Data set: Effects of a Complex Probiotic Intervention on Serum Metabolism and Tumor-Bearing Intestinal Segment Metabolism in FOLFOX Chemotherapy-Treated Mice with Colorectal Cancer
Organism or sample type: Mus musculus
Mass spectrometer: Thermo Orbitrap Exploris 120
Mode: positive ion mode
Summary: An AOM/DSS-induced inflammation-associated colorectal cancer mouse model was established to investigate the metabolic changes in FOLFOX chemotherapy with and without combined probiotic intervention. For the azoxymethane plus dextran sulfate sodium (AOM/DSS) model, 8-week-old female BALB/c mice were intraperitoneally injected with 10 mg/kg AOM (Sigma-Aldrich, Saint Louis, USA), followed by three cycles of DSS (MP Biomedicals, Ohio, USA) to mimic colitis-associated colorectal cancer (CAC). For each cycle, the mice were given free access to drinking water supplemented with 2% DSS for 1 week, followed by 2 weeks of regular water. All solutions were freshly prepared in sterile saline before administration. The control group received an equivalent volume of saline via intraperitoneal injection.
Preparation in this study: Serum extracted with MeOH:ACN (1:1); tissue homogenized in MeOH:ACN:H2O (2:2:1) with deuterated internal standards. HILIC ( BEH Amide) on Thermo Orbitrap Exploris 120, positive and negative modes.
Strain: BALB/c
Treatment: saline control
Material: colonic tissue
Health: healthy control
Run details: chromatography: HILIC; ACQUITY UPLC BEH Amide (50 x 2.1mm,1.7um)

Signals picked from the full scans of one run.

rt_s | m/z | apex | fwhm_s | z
37 | 85.399 | 1.4e6 | 4 | -
37 | 844.525 | 1.4e6 | 4 | 1
37 | 86.729 | 1.2e6 | 5 | -
37 | 80.504 | 1.1e6 | 5 | -
37 | 746.513 | 1.1e6 | 5 | 1
37 | 564.358 | 1.0e6 | 5 | 1
37 | 736.527 | 4.6e5 | 7 | -
37 | 80.615 | 4.4e5 | 5 | -
37 | 88.510 | 4.0e5 | 3 | -
37 | 195.645 | 3.8e5 | 5 | -
37 | 89.395 | 3.8e5 | 5 | -
37 | 173.092 | 2.5e5 | 3 | -
37 | 181.097 | 2.4e5 | 5 | -
37 | 84.621 | 2.2e6 | 3 | -
37 | 740.559 | 1.9e6 | 5 | 1
37 | 84.397 | 1.7e6 | 3 | -
37 | 800.612 | 1.2e6 | 5 | 1
37 | 722.512 | 1.1e6 | 6 | 1
37 | 91.054 | 7.0e5 | 3 | -
37 | 788.519 | 5.9e5 | 7 | -
37 | 91.056 | 3.5e5 | 5 | -
37 | 90.403 | 3.4e5 | 4 | -
37 | 585.287 | 3.1e5 | 5 | -
38 | 790.536 | 2.3e6 | 7 | 1
38 | 87.288 | 2.3e6 | 3 | -
38 | 778.536 | 2.2e6 | 5 | 1
38 | 822.537 | 2.1e6 | 5 | 1
38 | 87.512 | 2.1e6 | 5 | -
38 | 728.558 | 1.9e6 | 7 | 1
38 | 824.555 | 1.2e6 | 5 | 1
38 | 87.624 | 6.7e5 | 5 | -
38 | 85.395 | 5.8e5 | 7 | -
38 | 608.385 | 5.3e5 | 6 | -
38 | 710.512 | 5.2e5 | 8 | 1
38 | 783.069 | 4.6e5 | 5 | -
38 | 87.736 | 3.7e5 | 6 | -
38 | 796.077 | 3.7e5 | 3 | -
38 | 82.844 | 2.6e5 | 7 | -
38 | 720.494 | 2.3e5 | 5 | -
38 | 212.237 | 2.1e5 | 3 | -
39 | 184.073 | 1.2e6 | 10 | -
39 | 82.957 | 1.1e6 | 8 | -
39 | 730.572 | 1.1e6 | 10 | 1
39 | 82.733 | 6.3e5 | 7 | -
39 | 696.495 | 6.0e5 | 4 | 1
39 | 802.536 | 5.7e5 | 8 | -
39 | 83.068 | 5.1e5 | 7 | -
39 | 81.619 | 4.9e5 | 2 | -
39 | 83.838 | 4.6e5 | 7 | -
39 | 714.543 | 4.4e5 | 8 | 1
39 | 85.507 | 3.2e5 | 5 | -
39 | 190.148 | 2.7e5 | 7 | -
39 | 83.949 | 2.2e5 | 6 | -
39 | 79.618 | 1.8e5 | 5 | -
39 | 86.067 | 1.7e5 | 4 | -
39 | 84.062 | 1.2e6 | 7 | -
39 | 370.368 | 1.0e6 | 3 | -
39 | 414.336 | 8.4e5 | 3 | -
39 | 85.843 | 2.5e5 | 7 | -
39 | 85.171 | 2.2e5 | 5 | -
39 | 789.525 | 2.1e5 | 4 | -
39 | 84.844 | 1.8e5 | 6 | -
40 | 256.299 | 2.4e6 | 4 | 1
40 | 84.733 | 1.2e6 | 7 | -
40 | 390.336 | 8.6e5 | 4 | -
40 | 82.953 | 6.2e5 | 7 | -
40 | 762.503 | 5.7e5 | 8 | -
40 | 698.510 | 4.6e5 | 5 | -
40 | 794.510 | 4.4e5 | 7 | 1
40 | 784.076 | 3.3e5 | 3 | -
40 | 302.305 | 3.1e5 | 5 | -
40 | 83.064 | 2.7e5 | 7 | -
40 | 189.644 | 2.7e5 | 7 | -
40 | 183.140 | 1.9e5 | 6 | -
41 | 81.507 | 2.3e6 | 4 | -
41 | 340.320 | 1.6e6 | 4 | -
41 | 700.526 | 1.6e6 | 7 | 1
41 | 738.506 | 1.5e6 | 8 | 1
41 | 721.592 | 6.5e5 | 9 | -
41 | 752.520 | 5.3e5 | 7 | -
41 | 688.526 | 3.5e5 | 9 | -
41 | 770.061 | 3.1e5 | 7 | -
41 | 82.281 | 2.6e5 | 7 | -
41 | 78.061 | 1.8e5 | 3 | -
41 | 184.206 | 9.0e5 | 5 | -
41 | 674.511 | 7.9e5 | 9 | 1
41 | 705.561 | 7.1e5 | 9 | -
41 | 318.279 | 5.7e5 | 4 | -
41 | 652.411 | 4.5e5 | 7 | -
41 | 328.320 | 3.0e5 | 3 | -
42 | 78.505 | 1.4e6 | 3 | -
42 | 372.243 | 1.2e6 | 4 | 1
42 | 314.305 | 5.4e5 | 5 | -
42 | 696.438 | 4.6e5 | 5 | -
42 | 733.643 | 4.3e5 | 6 | 1
42 | 676.527 | 3.5e5 | 10 | -
42 | 285.290 | 3.1e5 | 4 | -
42 | 763.509 | 2.8e5 | 3 | -
42 | 79.954 | 2.2e5 | 7 | -
42 | 712.491 | 1.7e5 | 9 | -
43 | 81.507 | 2.8e6 | 4 | -
43 | 728.521 | 2.3e6 | 8 | 1
43 | 748.577 | 2.1e6 | 7 | 1
43 | 690.543 | 1.9e6 | 8 | 1
43 | 353.232 | 1.7e6 | 9 | 1
43 | 81.171 | 9.3e5 | 6 | -
43 | 81.731 | 7.5e5 | 8 | -
43 | 79.842 | 6.1e5 | 8 | -
43 | 82.729 | 4.2e5 | 7 | -
43 | 80.062 | 3.9e5 | 7 | -
43 | 726.504 | 3.9e5 | 7 | -
43 | 758.061 | 3.8e5 | 5 | -
43 | 771.067 | 3.7e5 | 7 | -
43 | 753.525 | 3.2e5 | 8 | -
43 | 326.232 | 3.0e5 | 5 | -
43 | 722.597 | 2.0e5 | 6 | -
43 | 82.840 | 1.8e5 | 5 | -
43 | 180.086 | 1.8e5 | 5 | -
43 | 770.509 | 1.8e6 | 9 | 1
43 | 81.619 | 1.7e6 | 7 | -
43 | 704.558 | 1.7e6 | 9 | -
43 | 714.506 | 9.3e5 | 8 | 1
43 | 702.506 | 7.4e5 | 5 | 1
43 | 78.616 | 6.4e5 | 7 | -
43 | 78.281 | 4.8e5 | 7 | -
43 | 99.055 | 4.7e5 | 29 | -
43 | 79.838 | 4.3e5 | 7 | -
43 | 81.045 | 2.4e5 | 13 | -
43 | 348.326 | 2.3e5 | 4 | -
43 | 700.491 | 1.9e5 | 6 | -
43 | 78.392 | 1.8e5 | 5 | -
43 | 80.173 | 1.7e5 | 5 | -
43 | 81.842 | 1.7e5 | 7 | -
43 | 79.949 | 1.7e5 | 5 | -
43 | 322.274 | 1.5e5 | 3 | -
43 | 309.109 | 1.5e5 | 5 | -
44 | 692.522 | 2.1e6 | 7 | 1
44 | 826.596 | 7.5e5 | 7 | 1
44 | 300.191 | 6.8e5 | 7 | -
44 | 664.527 | 4.2e5 | 7 | -
44 | 113.071 | 3.7e5 | 6 | -
44 | 676.491 | 3.2e5 | 9 | 1
44 | 540.447 | 3.0e5 | 20 | -
44 | 150.055 | 2.7e5 | 23 | -
44 | 214.253 | 2.6e5 | 5 | -
44 | 381.188 | 2.4e5 | 5 | -
44 | 768.496 | 1.9e5 | 7 | -
44 | 89.115 | 1.8e5 | 31 | -
44 | 677.530 | 1.8e5 | 7 | -
44 | 174.074 | 1.8e5 | 23 | -
44 | 302.171 | 1.8e5 | 5 | -
44 | 614.483 | 1.7e5 | 34 | -
45 | 774.558 | 4.1e5 | 13 | -
45 | 744.497 | 3.0e5 | 11 | 1
45 | 184.133 | 3.0e5 | 30 | -
45 | 286.310 | 2.4e5 | 9 | -
45 | 154.086 | 2.0e5 | 9 | -
45 | 854.625 | 1.8e5 | 9 | -
45 | 776.233 | 1.4e5 | 27 | -
45 | 226.180 | 2.9e6 | 3 | 1
45 | 207.097 | 1.6e6 | 5 | -
45 | 690.506 | 9.6e5 | 7 | 1
45 | 108.055 | 9.6e5 | 25 | -
45 | 70.029 | 8.3e5 | 22 | -
45 | 358.228 | 5.7e5 | 4 | -
45 | 306.118 | 5.0e5 | 26 | -
45 | 824.577 | 3.7e5 | 3 | -
45 | 110.071 | 3.4e5 | 27 | -
45 | 270.315 | 3.4e5 | 7 | -
45 | 198.185 | 3.2e5 | 3 | -
45 | 167.093 | 3.1e5 | 5 | -
45 | 72.081 | 2.6e5 | 26 | -
45 | 200.128 | 2.1e5 | 23 | -
45 | 86.096 | 2.1e5 | 30 | -
45 | 163.042 | 1.8e5 | 4 | -
45 | 324.243 | 1.7e5 | 4 | -
46 | 244.190 | 1.9e6 | 3 | 1
46 | 173.071 | 1.4e6 | 25 | -
46 | 177.087 | 6.6e5 | 5 | -
46 | 217.118 | 5.0e5 | 3 | -
46 | 800.580 | 4.6e5 | 9 | -
46 | 688.491 | 3.5e5 | 8 | -
46 | 168.065 | 3.5e5 | 17 | -
46 | 180.174 | 2.8e5 | 4 | -
46 | 266.172 | 2.5e5 | 3 | -
46 | 702.214 | 2.3e5 | 21 | 1
46 | 750.594 | 2.2e5 | 8 | -
46 | 665.532 | 1.8e5 | 6 | -
46 | 187.107 | 1.8e5 | 5 | -
46 | 140.082 | 1.7e5 | 5 | -
46 | 120.065 | 1.7e5 | 21 | -
46 | 396.274 | 1.7e5 | 6 | -
46 | 301.216 | 1.6e5 | 15 | -
47 | 337.237 | 1.5e6 | 5 | 1
47 | 189.066 | 1.5e6 | 24 | -
47 | 251.077 | 9.7e5 | 5 | -
47 | 372.274 | 5.0e5 | 8 | -
47 | 169.076 | 4.0e5 | 25 | -
47 | 87.055 | 3.5e5 | 28 | -
47 | 529.530 | 3.0e5 | 5 | -
